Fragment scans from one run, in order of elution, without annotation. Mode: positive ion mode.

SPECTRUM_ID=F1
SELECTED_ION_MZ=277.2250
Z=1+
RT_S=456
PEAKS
- 277.2246[100]
- 93.0728[72]
- 81.0724[62]
- 69.0722[58]
- 81.0360[56]
- 67.0564[48]
- 79.0565[45]
- 95.0519[45]
- 151.1162[44]
- 107.0886[40]
- 55.0562[35]
- 91.0569[32]
- 95.0884[31]
- 235.1761[27]

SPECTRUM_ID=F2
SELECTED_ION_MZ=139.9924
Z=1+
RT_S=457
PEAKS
- 116.9756[100]
- 58.0671[51]
- 57.9368[34]
- 83.0629[22]
- 70.0674[16]
- 69.0720[10]
- 81.0729[6]
- 110.1266[6]

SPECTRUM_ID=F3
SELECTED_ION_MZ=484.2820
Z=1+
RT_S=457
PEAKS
- 299.2672[100]
- 88.0420[78]
- 106.0531[31]
- 57.0718[29]
- 155.0149[27]
- 95.0883[26]
- 98.9873[25]
- 81.0724[21]
- 379.2351[21]
- 71.0877[20]
- 55.0561[17]
- 85.1036[15]
- 69.0721[14]
- 67.0565[13]

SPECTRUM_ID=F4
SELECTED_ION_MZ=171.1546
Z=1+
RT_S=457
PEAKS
- 72.0466[100]
- 171.1544[90]
- 89.0737[83]
- 83.0880[32]
- 55.0562[22]
- 100.1151[4]
- 138.8899[3]
- 52.0550[3]
- 69.0721[3]

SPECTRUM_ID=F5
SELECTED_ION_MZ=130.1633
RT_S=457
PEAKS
- 130.1631[100]
- 88.1148[51]
- 87.0067[47]
- 78.0012[18]
- 74.0987[11]
- 113.9672[9]
- 57.0719[7]
- 74.0258[3]
- 86.0090[3]
- 84.0833[3]
- 96.0121[2]
- 86.0994[2]
- 81.1080[1]
- 78.0980[1]

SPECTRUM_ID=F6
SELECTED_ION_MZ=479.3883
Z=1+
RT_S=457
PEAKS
- 165.0960[100]
- 81.0724[32]
- 69.0720[30]
- 425.3543[29]
- 95.0883[28]
- 109.1045[24]
- 149.1005[23]
- 55.0562[16]
- 205.1291[15]
- 83.0880[13]
- 167.0756[13]
- 67.0563[12]
- 93.0727[10]
- 137.1367[10]

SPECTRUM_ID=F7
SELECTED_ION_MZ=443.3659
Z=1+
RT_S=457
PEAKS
- 165.0961[100]
- 149.1008[58]
- 81.0724[32]
- 95.0886[24]
- 69.0720[20]
- 109.1046[16]
- 67.0564[12]
- 205.1285[11]
- 83.0882[11]
- 137.1007[10]
- 425.3545[9]
- 123.1209[9]
- 55.0562[8]
- 203.1487[8]

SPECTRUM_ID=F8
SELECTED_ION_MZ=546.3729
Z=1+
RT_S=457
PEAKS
- 104.1102[100]
- 184.0790[86]
- 86.0991[48]
- 546.3717[37]
- 125.0037[27]
- 60.0829[15]
- 528.3599[8]
- 71.0752[8]
- 81.0722[7]
- 95.0884[5]
- 124.9953[4]
- 466.3667[3]
- 456.3131[3]
- 55.0561[3]

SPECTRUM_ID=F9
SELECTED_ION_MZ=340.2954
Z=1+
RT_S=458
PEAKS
- 277.2245[100]
- 295.2360[17]
- 57.0719[16]
- 67.0564[16]
- 81.0360[15]
- 151.1165[14]
- 81.0725[12]
- 93.0729[10]
- 79.0567[9]
- 107.0887[9]
- 95.0887[8]
- 69.0720[8]
- 231.2172[7]
- 105.0728[7]

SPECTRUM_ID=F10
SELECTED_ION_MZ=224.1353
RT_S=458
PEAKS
- 224.1350[100]
- 93.0728[67]
- 113.9672[60]
- 165.0598[41]
- 159.9741[38]
- 141.9630[31]
- 79.0567[24]
- 121.0685[23]
- 91.0571[16]
- 97.9717[14]
- 56.9443[12]
- 58.0671[12]
- 131.9779[12]
- 72.9394[10]

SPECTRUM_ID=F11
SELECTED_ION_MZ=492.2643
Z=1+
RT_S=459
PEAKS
- 492.2639[100]
- 449.2196[50]
- 95.0886[14]
- 251.0529[11]
- 57.0717[9]
- 69.0720[9]
- 133.1050[8]
- 363.1796[8]
- 67.0564[8]
- 93.0727[7]
- 428.2116[7]
- 215.1859[7]
- 390.7333[7]
- 109.1047[7]

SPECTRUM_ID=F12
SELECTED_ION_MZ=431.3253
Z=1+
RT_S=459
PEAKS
- 106.0532[100]
- 145.0651[90]
- 326.2785[64]
- 413.3132[57]
- 60.0464[47]
- 298.2834[41]
- 116.0379[37]
- 55.0562[21]
- 280.2718[20]
- 395.3010[20]
- 69.0720[20]
- 83.0879[17]
- 163.0763[17]
- 57.0720[15]

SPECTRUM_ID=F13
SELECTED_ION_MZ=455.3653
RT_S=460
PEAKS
- 314.2864[100]
- 62.0621[33]
- 57.0719[24]
- 313.2832[22]
- 71.0878[14]
- 95.0884[10]
- 283.2917[9]
- 455.3658[9]
- 81.0723[8]
- 394.2560[8]
- 85.1038[7]
- 155.0151[6]
- 98.9871[6]
- 437.2979[6]

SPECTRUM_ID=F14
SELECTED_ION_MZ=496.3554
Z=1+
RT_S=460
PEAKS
- 104.1102[100]
- 184.0789[92]
- 86.0990[45]
- 496.3546[36]
- 125.0037[23]
- 60.0828[15]
- 478.3433[8]
- 71.0751[5]
- 57.0719[3]
- 71.0877[3]
- 98.9872[2]
- 313.2832[2]

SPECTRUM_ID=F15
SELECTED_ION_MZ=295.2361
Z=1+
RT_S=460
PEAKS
- 277.2245[100]
- 81.0360[57]
- 67.0564[42]
- 81.0723[39]
- 151.1165[38]
- 95.0521[37]
- 69.0721[32]
- 93.0728[30]
- 79.0567[30]
- 55.0562[21]
- 107.0888[21]
- 105.0732[18]
- 95.0885[16]
- 91.0571[16]

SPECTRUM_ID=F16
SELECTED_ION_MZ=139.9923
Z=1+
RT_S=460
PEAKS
- 116.9755[100]
- 58.0672[58]
- 57.9368[30]
- 83.0630[18]
- 70.0673[13]
- 69.0722[7]
- 123.0948[7]
- 126.9712[6]
- 55.0309[6]

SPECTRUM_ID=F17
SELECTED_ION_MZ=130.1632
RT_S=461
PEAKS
- 87.0067[100]
- 130.1631[99]
- 88.1148[42]
- 78.0011[20]
- 113.9671[18]
- 74.0987[12]
- 57.0718[9]
- 96.0123[6]
- 86.0091[4]
- 74.0258[3]
- 84.0834[3]
- 112.9703[2]

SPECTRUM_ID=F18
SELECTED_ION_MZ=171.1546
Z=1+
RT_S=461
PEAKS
- 89.0737[100]
- 171.1544[94]
- 72.0466[92]
- 83.0880[31]
- 55.0562[22]
- 100.1150[5]
- 67.9060[3]
- 101.9920[3]
- 114.9431[3]
- 64.0173[3]

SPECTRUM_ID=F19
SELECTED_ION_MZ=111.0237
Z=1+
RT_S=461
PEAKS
- 88.0069[100]
- 97.0126[54]
- 70.0673[28]
- 93.0476[10]
- 79.0012[7]
- 83.0629[6]
- 108.0532[5]

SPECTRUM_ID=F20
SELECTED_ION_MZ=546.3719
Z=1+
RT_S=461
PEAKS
- 184.0789[100]
- 104.1102[94]
- 86.0990[47]
- 125.0039[29]
- 546.3703[28]
- 60.0828[14]
- 81.0724[8]
- 275.9653[6]
- 434.2073[6]
- 79.0568[6]
- 71.0877[5]
- 59.0141[5]

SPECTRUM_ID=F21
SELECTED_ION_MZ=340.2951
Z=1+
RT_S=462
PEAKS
- 277.2244[100]
- 295.2350[16]
- 151.1165[10]
- 81.0725[10]
- 81.0360[10]
- 67.0565[10]
- 69.0720[8]
- 93.0727[8]
- 79.0566[8]
- 95.0520[8]
- 57.0719[6]
- 161.1374[6]
- 107.0889[6]
- 105.0731[6]

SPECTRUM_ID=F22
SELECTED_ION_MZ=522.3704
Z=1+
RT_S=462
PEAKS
- 184.0789[100]
- 86.0990[34]
- 125.0037[22]
- 60.0828[7]
- 104.1102[4]
- 71.0752[3]
- 522.3685[3]
- 98.9872[3]
- 69.0720[3]
- 441.3498[3]

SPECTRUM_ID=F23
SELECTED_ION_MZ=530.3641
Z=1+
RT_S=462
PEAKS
- 355.2732[100]
- 373.2842[14]
- 81.0725[14]
- 145.1051[13]
- 105.0732[13]
- 107.0887[11]
- 95.0883[10]
- 83.0882[9]
- 119.0893[9]
- 133.1058[8]
- 530.3603[8]
- 337.2636[8]
- 245.1623[8]
- 93.0725[8]

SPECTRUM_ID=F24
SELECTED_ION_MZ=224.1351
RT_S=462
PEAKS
- 224.1350[100]
- 93.0728[73]
- 113.9673[56]
- 159.9740[37]
- 165.0598[33]
- 141.9630[30]
- 79.0567[25]
- 121.0686[20]
- 91.0570[20]
- 58.0672[14]
- 56.9442[14]
- 97.9719[13]
- 131.9783[12]
- 119.0527[10]

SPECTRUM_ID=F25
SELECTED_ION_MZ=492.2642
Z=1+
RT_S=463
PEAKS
- 492.2633[100]
- 449.2185[46]
- 251.0536[16]
- 81.0722[14]
- 121.1047[12]
- 95.0883[10]
- 419.2491[10]
- 86.0992[10]
- 431.2069[10]
- 104.1100[9]
- 69.0723[9]
- 119.0884[9]
- 103.9287[8]
- 223.1012[7]

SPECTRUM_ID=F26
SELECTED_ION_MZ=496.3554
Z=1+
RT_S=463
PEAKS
- 104.1102[100]
- 184.0790[84]
- 86.0990[46]
- 496.3546[39]
- 125.0037[25]
- 60.0828[14]
- 478.3445[9]
- 57.0719[5]
- 71.0751[5]
- 71.0877[3]
- 98.9872[2]

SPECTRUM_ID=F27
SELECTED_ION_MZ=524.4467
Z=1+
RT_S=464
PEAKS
- 165.0961[100]
- 443.3644[33]
- 425.3526[29]
- 149.1006[24]
- 184.0791[24]
- 81.0723[17]
- 109.1045[16]
- 69.0718[14]
- 55.0561[12]
- 95.0883[10]
- 185.0835[8]
- 186.0831[8]
- 370.8695[7]
- 205.1282[7]

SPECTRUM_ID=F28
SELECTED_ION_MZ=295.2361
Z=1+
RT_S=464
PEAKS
- 277.2245[100]
- 81.0359[53]
- 69.0721[35]
- 67.0564[34]
- 81.0723[33]
- 93.0728[33]
- 95.0521[31]
- 79.0567[30]
- 151.1163[24]
- 55.0561[20]
- 107.0888[20]
- 105.0731[17]
- 53.0405[14]
- 161.1372[14]

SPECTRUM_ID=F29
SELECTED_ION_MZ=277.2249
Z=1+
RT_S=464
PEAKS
- 277.2245[100]
- 93.0727[56]
- 79.0567[40]
- 67.0564[34]
- 81.0359[33]
- 81.0723[33]
- 95.0520[28]
- 69.0721[27]
- 107.0889[27]
- 91.0571[25]
- 95.0885[22]
- 55.0562[20]
- 105.0733[20]
- 151.1163[16]

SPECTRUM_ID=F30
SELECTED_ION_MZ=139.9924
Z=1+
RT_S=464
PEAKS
- 116.9755[100]
- 58.0671[54]
- 57.9368[29]
- 83.0629[20]
- 70.0674[13]
- 69.0720[12]
- 55.0310[9]
- 91.0695[6]
- 131.0040[5]
- 58.9751[5]
- 53.9947[5]

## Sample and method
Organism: Mus musculus
Mass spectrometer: Q Exactive
Data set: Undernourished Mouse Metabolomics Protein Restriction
